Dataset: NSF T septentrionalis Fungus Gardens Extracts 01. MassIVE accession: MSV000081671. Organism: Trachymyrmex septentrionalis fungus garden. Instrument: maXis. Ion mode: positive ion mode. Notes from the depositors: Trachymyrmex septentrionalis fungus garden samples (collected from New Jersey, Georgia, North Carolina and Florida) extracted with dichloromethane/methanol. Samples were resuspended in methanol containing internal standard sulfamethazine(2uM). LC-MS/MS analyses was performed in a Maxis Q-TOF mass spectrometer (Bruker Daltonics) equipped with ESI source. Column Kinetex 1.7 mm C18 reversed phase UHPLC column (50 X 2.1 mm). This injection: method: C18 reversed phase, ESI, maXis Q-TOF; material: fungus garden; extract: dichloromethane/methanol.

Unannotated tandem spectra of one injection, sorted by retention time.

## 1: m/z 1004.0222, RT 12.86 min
# Ion m/z,int %
394.858,8
443.396,12
492.922,7
534.991,9
650.802,11
663.263,10
675.759,10
809.064,8
830.482,7
884.728,10
923.037,10
943.999,100
945.013,24
946.052,8

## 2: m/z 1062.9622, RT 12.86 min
# Ion m/z,int %
272.929,17
503.369,19
649.803,18
661.773,14
753.644,18
824.925,13
856.660,16
863.917,14
875.672,15
898.001,21
922.004,16
1005.971,25
1021.938,100
1039.941,45

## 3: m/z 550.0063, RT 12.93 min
# Ion m/z,int %
267.938,67
312.960,100
344.928,66
344.947,100
349.279,78
350.074,67
376.795,64
391.122,91
407.989,80
455.074,75
459.148,99
507.498,72
513.134,75
545.977,85

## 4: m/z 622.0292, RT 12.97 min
# Ion m/z,int %
246.988,12
288.937,10
382.808,13
398.893,11
413.979,12
454.169,10
462.896,14
477.985,21
498.503,16
520.728,14
524.879,12
540.015,21
558.006,24
622.031,100

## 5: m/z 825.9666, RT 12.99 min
# Ion m/z,int %
326.845,5
426.866,4
476.054,6
500.763,4
541.856,5
582.126,5
636.864,10
687.743,5
702.212,8
730.736,4
822.027,4
823.029,5
824.021,5
825.973,100

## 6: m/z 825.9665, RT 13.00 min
# Ion m/z,int %
264.915,6
294.943,6
323.004,8
465.971,7
466.944,10
508.908,7
518.721,6
571.243,14
671.798,6
706.795,8
820.900,7
822.023,7
823.078,6
825.964,100

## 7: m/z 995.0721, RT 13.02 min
# Ion m/z,int %
410.966,11
579.772,7
625.802,5
727.887,8
794.335,5
802.402,6
805.713,5
819.294,7
822.019,6
846.775,7
872.775,5
922.008,100
923.017,31
924.018,9

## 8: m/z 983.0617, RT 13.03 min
# Ion m/z,int %
410.950,10
503.120,8
527.008,11
532.009,9
555.729,13
589.529,7
693.215,12
699.370,7
849.515,7
922.011,100
922.558,7
922.996,12
923.035,22
943.982,12

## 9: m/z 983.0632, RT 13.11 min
# Ion m/z,int %
433.321,12
523.009,27
545.107,13
606.762,10
646.904,10
666.602,11
678.956,12
684.797,11
757.989,11
812.838,10
922.008,100
923.012,32
924.007,12
943.987,28

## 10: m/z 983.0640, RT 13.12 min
# Ion m/z,int %
428.987,10
429.098,9
516.929,9
594.861,10
604.861,8
718.099,8
789.992,16
790.737,12
901.993,11
922.007,100
923.021,32
943.992,53
944.065,10
944.987,22

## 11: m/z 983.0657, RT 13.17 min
# Ion m/z,int %
426.836,7
523.009,6
537.992,8
677.983,7
699.656,10
754.948,7
764.921,8
821.603,6
922.002,100
923.017,16
924.047,8
944.001,17
944.991,6
979.992,7

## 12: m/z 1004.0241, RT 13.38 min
# Ion m/z,int %
388.308,10
405.874,7
548.019,6
596.321,7
682.838,5
685.680,5
808.016,5
833.770,6
900.963,7
908.147,5
922.008,6
943.991,100
944.994,5
955.970,5
